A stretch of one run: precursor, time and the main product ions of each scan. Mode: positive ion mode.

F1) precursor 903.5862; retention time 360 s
903.586 100
826.515 1
825.515 1
790.501 1
763.511 1
762.508 2
576.517 1
575.502 3
455.247 1
357.061 1
356.061 2
339.274 1
228.957 1
194.975 1
162.044 1

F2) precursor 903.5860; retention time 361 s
903.586 100
886.591 1
790.492 1
763.512 1
762.509 1
760.486 1
693.380 1
576.504 1
575.503 5
499.290 1
356.057 2
339.282 1
194.975 2
162.043 1

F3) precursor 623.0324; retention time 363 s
623.032 100
559.020 4
558.013 30
541.004 7
540.003 81
477.983 29
475.985 20
457.978 4
455.982 14
415.962 8
413.967 10
395.957 5
393.957 14
353.939 5
351.944 6
331.943 7
311.934 5
289.923 4
287.928 5
245.912 5
228.961 13

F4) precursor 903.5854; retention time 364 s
903.585 100
819.510 1
791.509 1
790.500 2
763.498 3
762.505 3
761.493 2
760.479 1
743.475 2
577.520 2
576.504 4
575.500 13
549.477 1
434.925 1
357.056 2
356.058 8
340.273 1
339.276 1
265.233 2
237.198 1
194.976 2
176.962 1
162.044 2

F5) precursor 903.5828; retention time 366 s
903.587 100
819.513 4
764.518 2
763.513 5
762.505 12
761.489 3
760.495 5
743.479 2
737.508 2
693.372 2
577.519 3
576.505 4
575.501 20
357.063 3
356.057 20
340.281 2
339.274 3
311.245 2
228.962 3
217.018 2
194.975 4
162.043 7
134.964 2
109.056 2

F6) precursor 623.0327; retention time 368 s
623.032 100
621.311 4
559.014 5
558.018 26
541.005 19
540.003 87
477.983 34
475.984 16
455.979 16
415.966 10
413.968 8
393.959 21
351.946 8
337.087 4
333.932 5
331.938 8
289.929 8
287.934 4
228.959 11
184.859 7
107.926 4
104.949 5

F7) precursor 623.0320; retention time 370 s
623.033 100
559.021 4
558.013 29
541.007 11
540.003 86
477.983 36
475.989 16
457.975 7
455.982 14
415.961 12
413.967 10
393.959 16
373.949 5
353.944 6
351.946 9
331.939 9
289.925 4
287.929 5
228.960 10
184.859 4

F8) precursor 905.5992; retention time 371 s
905.601 100
903.577 3
792.529 1
763.509 2
762.507 2
760.492 1
743.488 1
693.387 1
577.510 1
576.504 2
575.501 8
517.305 1
498.285 1
455.234 1
357.060 1
356.061 2
339.274 1
311.243 1
268.981 1
246.172 1
228.958 1
194.977 2
163.048 1
162.043 3

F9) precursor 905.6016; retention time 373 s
905.602 100
792.514 1
762.501 1
576.507 1
575.503 2
356.058 1
162.042 1

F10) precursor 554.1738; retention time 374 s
551.630 22
551.358 6
550.630 9
373.075 8
372.086 6
371.087 7
363.159 6
357.054 21
356.057 24
355.057 100
303.009 6
301.196 9
301.043 15
300.045 31
299.045 91
286.985 8
285.991 13
284.991 46
283.012 16
282.030 6
281.032 22
266.980 9
266.868 6
242.827 10
228.960 17
227.018 6
226.020 7
225.018 58
224.862 6
224.040 28
223.039 85
186.965 7
185.860 6
184.860 18
162.017 7
104.950 7

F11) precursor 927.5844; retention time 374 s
885.556 8
884.563 23
883.556 42
856.559 4
855.548 11
854.550 48
853.542 100
769.498 5
762.496 4
646.454 4
642.331 4
641.323 21
600.368 5
397.136 4
388.148 5
356.058 16
348.992 4
194.974 10

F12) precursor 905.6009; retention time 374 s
905.601 100
885.636 1
792.517 1
763.502 1
762.502 2
576.505 2
575.506 4
499.292 1
498.284 1
455.246 1
357.061 1
356.061 2
339.273 1
272.103 1
228.963 1
194.973 1
162.044 2

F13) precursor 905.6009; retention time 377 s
905.600 100
903.579 2
891.649 1
874.632 2
873.594 3
763.506 2
762.509 8
743.485 2
693.377 1
647.441 2
577.520 3
576.502 6
575.502 13
564.391 1
516.299 5
498.287 7
480.278 3
477.369 2
470.286 1
433.258 2
394.330 1
366.325 4
356.059 5
327.206 1
311.242 2
284.145 2
272.106 2
254.089 1
245.163 1
194.975 3
162.043 4
86.048 1

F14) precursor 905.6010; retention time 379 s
905.602 100
903.596 1
892.626 1
891.619 2
881.631 1
873.613 1
836.536 1
778.554 2
763.502 3
762.507 6
743.488 1
609.469 1
603.209 1
576.499 3
575.502 8
519.259 1
516.313 3
498.288 6
481.283 1
480.273 2
477.362 2
459.299 1
433.258 3
394.317 1
366.324 3
356.060 6
346.771 2
311.239 1
302.157 1
245.162 2
228.961 1
162.042 6
86.046 1

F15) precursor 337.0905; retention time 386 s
337.088 22
186.964 16
184.860 9
175.004 14
172.995 6
172.950 12
104.949 100
90.932 7

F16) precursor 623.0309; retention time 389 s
623.032 100
558.010 28
541.004 12
540.003 100
478.989 7
477.983 38
475.987 19
457.977 5
456.990 5
455.977 18
415.964 11
413.972 17
393.959 21
353.944 7
351.943 12
346.774 6
331.939 14
329.939 6
292.913 5
290.909 6
289.923 5
287.925 7
248.959 5
247.912 7
242.825 11
228.958 7
204.947 6
184.860 19
104.948 6

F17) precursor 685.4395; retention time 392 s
685.440 100
608.384 2
549.487 16
523.469 2
520.263 6
519.252 18
496.264 2
495.997 2
446.703 4
346.772 5
284.797 4
242.832 2
228.959 3
191.000 2
185.860 3
184.860 6
163.078 2
153.056 2
125.056 2
121.061 2

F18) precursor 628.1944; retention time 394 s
445.106 4
430.084 4
429.079 7
374.066 6
373.081 8
372.091 7
371.088 28
361.014 5
360.020 10
359.016 34
357.055 18
356.057 44
355.058 100
346.780 5
341.005 5
304.001 4
303.003 12
301.044 11
300.044 18
299.045 72
297.067 7
286.990 8
285.992 11
284.991 39
284.792 4
281.033 11
266.979 7
225.018 28
224.041 15
223.039 68
184.860 7
167.024 12
149.010 4
104.948 3
91.012 5
72.996 5

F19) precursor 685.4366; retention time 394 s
685.437 100
683.459 3
683.294 2
609.396 2
585.490 2
549.488 15
547.479 2
523.466 2
520.255 7
519.257 12
504.664 2
446.707 1
369.180 3
346.771 3
337.957 2
311.244 2
242.823 2
239.214 2
228.959 2
184.858 3
104.947 2

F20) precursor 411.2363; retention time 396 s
330.234 19
329.229 100
184.858 14
146.975 3
104.948 16

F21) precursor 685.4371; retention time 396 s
685.436 100
683.368 1
549.482 15
547.465 2
520.261 4
519.256 12
355.156 1
346.770 2
280.248 3
242.835 1
184.861 1
162.019 1
135.079 1
123.002 1
109.056 1
95.040 2

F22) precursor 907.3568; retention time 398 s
907.354 100
886.377 5
768.302 3
760.488 4
734.473 4
577.525 5
266.869 3
247.147 5
242.825 3
162.041 4
124.047 5

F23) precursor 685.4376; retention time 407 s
685.436 100
683.447 1
665.453 1
643.438 1
609.396 2
553.336 1
549.485 22
545.461 2
524.456 1
523.472 2
520.260 2
519.256 9
497.265 2
446.707 1
346.777 1
346.153 1
313.258 2
293.155 1
284.794 1
280.250 1
242.821 2
239.214 2
237.198 2
228.956 1
219.179 1
211.179 1
184.857 2
163.973 1
135.077 1
132.945 1
121.060 1
120.924 1
118.932 1
113.093 1
109.058 2
97.055 2

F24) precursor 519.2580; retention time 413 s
519.260 100
517.452 2
517.363 3
517.294 3
517.266 2
516.410 2
337.149 2
242.826 2
186.965 4
184.860 9
137.020 2
123.002 3
104.948 3

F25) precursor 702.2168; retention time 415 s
699.514 5
564.504 8
563.500 20
561.487 18
445.112 10
443.301 5
439.121 7
430.085 15
429.082 20
373.083 12
372.090 9
371.089 36
361.013 7
360.020 17
359.017 68
357.057 19
356.058 41
355.056 100
346.775 7
342.007 5
300.045 20
299.045 70
297.070 6
286.991 6
285.993 8
284.992 29
281.032 6
242.824 7
227.016 7
225.021 17
224.040 21
223.039 53
184.860 9
167.022 12
149.009 12
91.009 5

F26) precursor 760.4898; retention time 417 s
760.490 100
758.499 1
757.537 4
757.492 2
718.449 2
717.446 5
664.451 1
607.392 1
575.499 2
564.507 3
563.499 2
519.267 2
507.261 2
506.258 4
479.224 2
478.229 5
442.229 1
441.228 4
435.183 2
414.205 2
413.194 7
406.735 1
387.190 3
346.775 2
327.210 3
299.179 3
228.955 1
225.998 1
194.975 11
185.960 3
184.860 3
176.960 2
167.950 5
104.950 2
102.084 2
100.068 2

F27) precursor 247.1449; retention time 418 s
184.857 7
165.083 7
148.051 32
125.046 7
124.048 100
107.018 5
104.948 14
83.013 4
80.899 9

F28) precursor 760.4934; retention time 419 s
760.491 100
757.596 2
757.511 2
718.449 1
717.443 4
564.504 2
563.501 1
519.256 3
507.258 1
506.257 3
484.271 1
479.225 3
478.228 5
456.239 2
441.235 3
437.201 1
435.181 1
414.200 2
413.195 10
353.184 1
346.774 2
328.216 2
327.216 4
299.179 2
242.819 1
228.963 1
209.050 1
194.975 10
185.964 5
181.050 2
176.963 2
167.949 9
124.900 2
123.003 1
104.947 1
100.066 2

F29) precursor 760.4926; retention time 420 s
760.491 100
758.611 1
757.568 2
757.506 3
717.442 1
683.274 1
575.504 1
564.504 2
563.500 2
519.253 3
511.410 1
506.258 2
484.273 1
479.230 2
478.222 6
456.246 1
441.242 3
435.176 1
415.197 1
413.201 8
346.773 1
328.214 1
327.211 2
299.179 3
266.876 1
237.082 1
195.981 1
194.974 8
185.960 4
184.861 2
167.948 6
124.901 1
102.081 1
100.065 1

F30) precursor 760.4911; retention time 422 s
760.491 100
757.563 1
757.512 1
718.445 2
717.447 4
575.508 1
563.504 1
519.261 2
507.262 2
506.260 5
478.226 7
456.250 2
446.703 1
442.239 1
441.229 5
437.199 1
414.203 2
413.197 5
381.173 1
328.220 1
327.209 5
300.181 1
299.177 3
284.793 1
228.962 2
226.001 1
217.086 1
194.974 7
185.961 4
167.947 8
124.896 2
102.084 1
100.070 3
82.896 1

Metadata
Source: Photobacterium galatheae
MS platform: impact HD
Medium: DSMZ medium 514
Strain: DSM 100496
Setting: growth temperature 28 C
Extract: water
Title: Untargeted LC-MS/MS bacterial exometabolome
